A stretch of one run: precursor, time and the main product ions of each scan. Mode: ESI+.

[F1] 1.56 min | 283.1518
91.0522 / 19
93.0684 / 12
99.0413 / 6
105.0656 / 19
110.9754 / 9
133.0986 / 5
143.0896 / 4
148.0808 / 4
152.0677 / 4
153.0592 / 5
166.0072 / 7
191.0327 / 4
218.0921 / 4
221.0595 / 5
236.0570 / 5
237.1246 / 4
249.1471 / 5
264.1147 / 5
265.1292 / 4
267.1478 / 8
281.1381 / 22
283.1510 / 100

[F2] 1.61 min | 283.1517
91.0479 / 9
107.0854 / 7
121.0601 / 12
123.0389 / 7
135.0360 / 5
143.0738 / 6
149.0950 / 6
163.0053 / 6
207.1168 / 7
217.0902 / 5
225.1670 / 5
247.1316 / 7
265.1636 / 9
273.1337 / 7
281.1303 / 16
283.1520 / 100

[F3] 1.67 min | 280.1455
91.0494 / 53
105.0694 / 41
109.1007 / 82
119.0813 / 46
130.9999 / 50
145.0910 / 42
150.0290 / 32
153.0447 / 26
159.0766 / 46
164.1158 / 32
167.0239 / 30
172.0477 / 32
189.0645 / 29
204.0578 / 25
207.0992 / 26
209.0487 / 26
210.0973 / 25
247.1590 / 26
248.0943 / 25
258.0746 / 32
262.1321 / 100
271.1364 / 33

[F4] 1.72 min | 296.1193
96.0802 / 6
135.0666 / 23
163.1048 / 7
165.0210 / 30
187.1079 / 8
190.0685 / 7
194.0575 / 11
197.0384 / 20
209.0236 / 9
210.0534 / 12
212.0636 / 12
214.1044 / 11
216.0921 / 12
231.0656 / 10
233.0952 / 7
245.0738 / 10
246.0799 / 100
247.0849 / 20
248.0961 / 9
260.0977 / 10
263.0859 / 38
278.0952 / 13

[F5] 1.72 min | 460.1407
281.1416 / 5
351.0967 / 4
398.1322 / 4
400.1110 / 5
416.1234 / 9
442.1252 / 10
443.1305 / 5
457.1456 / 5
458.1237 / 95
460.1384 / 100

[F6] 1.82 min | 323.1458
93.0704 / 11
96.0632 / 7
100.0691 / 17
101.0457 / 8
125.0594 / 8
153.0612 / 8
207.0935 / 9
217.0888 / 9
220.0668 / 8
233.1078 / 7
236.0774 / 8
247.0679 / 8
263.0999 / 11
278.0731 / 11
279.0923 / 10
281.1160 / 12
290.0982 / 6
303.1009 / 9
304.0952 / 8
305.1342 / 10
321.1437 / 20
323.1470 / 100

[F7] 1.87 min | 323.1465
123.0393 / 6
145.0660 / 5
149.0816 / 6
164.0995 / 5
205.0863 / 7
207.0990 / 9
219.0802 / 7
220.0589 / 8
221.0539 / 11
237.0970 / 7
248.0818 / 5
251.1146 / 5
257.0518 / 5
260.0846 / 12
261.0923 / 9
263.0744 / 10
264.0759 / 6
265.0743 / 10
279.1032 / 14
303.0984 / 12
305.1125 / 10
323.1462 / 100

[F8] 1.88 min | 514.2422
161.0710 / 24
213.0947 / 25
221.1128 / 22
225.0882 / 20
239.1214 / 21
251.1055 / 20
265.0913 / 21
267.0888 / 24
269.0864 / 24
291.1041 / 70
293.0808 / 90
307.0964 / 73
309.0952 / 31
311.0952 / 76
323.1431 / 21
335.0925 / 43
353.1050 / 100
354.1084 / 29
393.1353 / 39
480.2347 / 27
496.2369 / 26
514.2489 / 31

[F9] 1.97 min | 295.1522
91.0446 / 6
99.0732 / 4
109.1009 / 3
121.0559 / 6
133.0515 / 3
140.0661 / 3
143.0915 / 4
145.0977 / 5
147.0730 / 5
153.0570 / 7
161.0515 / 4
178.0920 / 4
179.1144 / 4
191.0185 / 8
205.0488 / 4
239.0610 / 4
248.0802 / 4
250.1003 / 3
278.1436 / 4
279.1583 / 3
293.1704 / 8
295.1499 / 100

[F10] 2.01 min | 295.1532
91.0507 / 5
93.0675 / 6
95.0814 / 4
119.0849 / 5
121.0930 / 5
128.9816 / 4
129.0567 / 4
133.0743 / 4
142.0585 / 4
145.1004 / 4
153.0510 / 5
191.0210 / 11
209.0469 / 4
221.1102 / 4
224.0752 / 4
226.1215 / 4
234.1013 / 4
248.0617 / 4
259.1516 / 4
263.0759 / 4
279.1339 / 4
295.1514 / 100

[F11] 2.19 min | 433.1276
103.0196 / 47
117.0662 / 46
222.0691 / 49
261.0912 / 42
267.0760 / 56
277.0930 / 44
280.1201 / 41
289.0409 / 50
291.1005 / 47
295.0892 / 45
297.1568 / 52
321.0911 / 42
322.1096 / 52
325.1404 / 50
332.1274 / 100
338.1086 / 48
345.0940 / 43
355.1348 / 44
414.1658 / 50
415.1369 / 47
430.1302 / 76
431.1406 / 57

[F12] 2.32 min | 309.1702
93.0704 / 5
105.0674 / 4
108.0415 / 8
109.0584 / 7
127.0395 / 4
145.0617 / 3
153.0544 / 5
156.0766 / 11
157.1022 / 3
191.0190 / 5
194.1375 / 4
225.0941 / 3
233.1130 / 3
237.0966 / 4
248.1374 / 5
267.0832 / 3
275.1602 / 3
279.0328 / 3
291.1353 / 3
303.1013 / 4
307.1528 / 10
309.1688 / 100

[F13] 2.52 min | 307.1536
97.0624 / 2
105.0776 / 2
119.0886 / 2
126.1311 / 2
134.0997 / 2
147.1120 / 2
150.0997 / 2
157.0963 / 2
162.0652 / 2
191.0193 / 2
209.0981 / 2
213.0798 / 2
237.1005 / 2
245.1095 / 2
254.0976 / 2
263.1723 / 2
275.0724 / 2
276.1204 / 2
287.0915 / 2
289.1447 / 3
305.1392 / 10
307.1531 / 100

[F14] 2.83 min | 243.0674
95.0832 / 7
105.0710 / 4
130.0628 / 12
131.0508 / 6
141.0394 / 9
157.0173 / 5
171.0292 / 8
173.0656 / 5
175.0901 / 6
177.0537 / 13
178.0513 / 7
193.0501 / 7
215.0628 / 6
243.0648 / 100

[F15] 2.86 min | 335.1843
163.0440 / 12
249.0837 / 13
259.0825 / 13
261.0909 / 26
263.1069 / 22
267.0838 / 14
273.0914 / 12
276.0824 / 27
277.0849 / 22
279.0828 / 19
289.0877 / 21
290.0952 / 16
291.1021 / 71
292.0964 / 13
295.0979 / 28
301.0930 / 15
304.0940 / 13
305.0828 / 31
306.1259 / 15
307.1126 / 20
319.0962 / 27
335.1847 / 100

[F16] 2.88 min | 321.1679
91.0515 / 19
219.0769 / 8
232.0954 / 12
245.0989 / 8
260.0835 / 8
261.0816 / 9
262.1033 / 9
263.0793 / 9
264.0854 / 10
276.0741 / 17
277.1136 / 14
279.1013 / 24
281.1166 / 8
290.0909 / 8
291.1013 / 21
292.1034 / 10
303.1059 / 26
304.0865 / 11
305.1173 / 21
307.0976 / 10
319.1490 / 33
321.1685 / 100

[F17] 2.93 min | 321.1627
91.0518 / 8
228.2345 / 7
232.0904 / 12
235.0795 / 7
247.0894 / 7
260.0845 / 17
261.0912 / 11
264.0807 / 11
275.1049 / 30
276.1122 / 7
277.1035 / 6
278.0945 / 8
279.1031 / 100
280.1076 / 25
289.0826 / 7
290.0919 / 10
291.0964 / 7
303.1031 / 30
304.1044 / 10
305.0905 / 10
306.0900 / 12
321.1631 / 25

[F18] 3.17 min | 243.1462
113.0574 / 100
114.0607 / 12
131.0817 / 6
170.0307 / 4
213.1048 / 15
214.1131 / 29
215.1177 / 11
228.1189 / 5
235.0242 / 6
243.1475 / 9

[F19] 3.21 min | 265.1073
98.9695 / 75
117.0661 / 40
121.0619 / 32
149.0109 / 39
167.0300 / 32
171.0294 / 44
177.0389 / 32
178.0374 / 36
180.0488 / 48
190.0451 / 36
195.0301 / 45
198.0455 / 77
199.0312 / 44
200.0351 / 44
202.0695 / 31
206.0491 / 53
207.0477 / 72
232.0888 / 56
259.0848 / 38
260.0786 / 84
261.0882 / 35
265.1044 / 100

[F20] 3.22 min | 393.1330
265.0884 / 12
269.1077 / 13
279.1217 / 11
286.0860 / 16
290.1234 / 12
291.0997 / 100
292.1018 / 15
298.0984 / 11
299.1064 / 10
300.1056 / 10
301.1135 / 29
302.1179 / 15
303.0996 / 12
306.1191 / 11
314.0974 / 22
316.1066 / 10
317.1168 / 10
329.1122 / 29
357.1165 / 11
365.0763 / 14
375.0823 / 11
390.1354 / 13

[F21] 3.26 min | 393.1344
136.0710 / 33
145.0602 / 22
204.0705 / 14
213.0607 / 11
245.0988 / 13
255.0734 / 18
271.0979 / 14
272.0908 / 11
286.1030 / 14
287.0636 / 12
291.1024 / 100
292.1045 / 16
300.0795 / 12
303.1164 / 13
304.0845 / 14
305.1324 / 11
314.0983 / 37
315.1024 / 12
329.1187 / 45
333.0496 / 11
335.0929 / 16
365.0742 / 11

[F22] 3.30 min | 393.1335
145.0753 / 8
201.0502 / 13
217.0981 / 8
276.0832 / 11
291.1026 / 100
292.1081 / 17
298.1010 / 10
300.0701 / 11
303.1011 / 21
304.1017 / 14
311.1032 / 8
314.0950 / 9
315.0947 / 15
317.1000 / 13
318.0947 / 11
320.0894 / 9
328.1067 / 8
329.1177 / 15
330.1007 / 9
347.0695 / 9
359.0880 / 18
391.2050 / 10

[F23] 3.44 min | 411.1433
173.0545 / 16
271.0771 / 11
275.1039 / 11
277.1264 / 18
279.0990 / 35
287.1051 / 16
291.1027 / 100
292.1048 / 21
293.1234 / 12
303.1028 / 21
304.1033 / 18
305.1133 / 24
314.0872 / 17
315.0995 / 35
316.1117 / 10
317.1004 / 20
318.0878 / 15
321.1135 / 11
327.1027 / 13
333.1059 / 11
345.1033 / 11
375.2181 / 13

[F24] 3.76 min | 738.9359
227.1413 / 13
241.1565 / 16
257.1258 / 100
258.1284 / 14
298.2152 / 16
312.2281 / 15
326.2099 / 27
327.2141 / 6
340.2218 / 28
341.2300 / 7
425.2765 / 26
426.2783 / 9
439.2917 / 21
440.2876 / 6
513.2776 / 4
524.3434 / 11
525.3456 / 5
538.3557 / 9
556.3235 / 4
584.3194 / 9
637.4312 / 7
683.3877 / 5

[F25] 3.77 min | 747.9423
114.0888 / 4
157.1360 / 5
227.1398 / 32
257.1253 / 100
258.1270 / 12
284.1986 / 7
298.2126 / 35
299.2135 / 8
326.2083 / 57
327.2115 / 17
340.2230 / 6
383.2679 / 8
418.2087 / 9
425.2786 / 47
426.2756 / 14
524.3413 / 18
525.3410 / 7
587.2950 / 11
637.4324 / 9
638.4302 / 5
708.4714 / 4

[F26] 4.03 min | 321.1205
203.0915 / 6
231.0744 / 6
232.0860 / 9
245.1010 / 6
247.0804 / 12
248.0826 / 29
259.0749 / 9
260.0880 / 15
261.0880 / 9
262.0966 / 11
273.0971 / 14
275.0889 / 16
276.0785 / 39
277.1075 / 7
279.1006 / 15
288.0805 / 9
290.1087 / 6
291.1016 / 100
292.1099 / 28
303.1017 / 36
304.0992 / 8
319.0978 / 7

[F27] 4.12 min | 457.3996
112.0741 / 5
257.2414 / 8
282.2839 / 12
291.0989 / 8
303.1018 / 10
313.2745 / 100
314.2799 / 32
315.2792 / 7
317.1124 / 5
373.1440 / 13
380.3183 / 7
398.3261 / 19
411.3890 / 7
441.1830 / 6
457.4020 / 51

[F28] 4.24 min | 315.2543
91.0525 / 9
202.0834 / 9
205.0597 / 8
226.0811 / 7
231.0748 / 6
243.0830 / 6
244.0912 / 10
245.0979 / 11
258.0664 / 10
259.0798 / 11
273.0986 / 32
275.0888 / 11
276.0786 / 23
281.1602 / 10
286.0641 / 8
287.0690 / 6
289.0722 / 8
291.1012 / 24
301.0878 / 19
303.0644 / 7
304.0730 / 100
313.2271 / 10

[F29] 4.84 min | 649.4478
205.0898 / 6
245.1354 / 4
279.0648 / 6
291.1066 / 9
303.0988 / 8
313.2818 / 4
317.0883 / 8
318.0839 / 7
321.2390 / 54
322.1138 / 5
322.2381 / 10
331.0980 / 12
333.1169 / 11
351.2589 / 7
361.1273 / 4
402.1769 / 5
549.4848 / 10
633.2293 / 5
638.1810 / 5
644.8870 / 6
647.3840 / 5
649.4426 / 100

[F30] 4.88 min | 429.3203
128.0377 / 2
196.1036 / 1
242.2012 / 1
313.2720 / 2
315.1017 / 2
324.3275 / 23
325.3309 / 3
326.3386 / 2
365.1926 / 1
366.2008 / 4
367.2007 / 2
385.1738 / 1
426.2235 / 3
426.4011 / 1
427.2493 / 2
429.3196 / 100

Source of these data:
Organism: Streptomyces sp. QL37
MS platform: microTOF LC
Preparation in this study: Culture extracts diluted 1:10 and analysed by microTOF LC-MS; media controls diluted 1:10 or 1:100.
Sample: medium: minimal medium (MM); genotype: wild type
Study: Streptomyces species QL37 standards
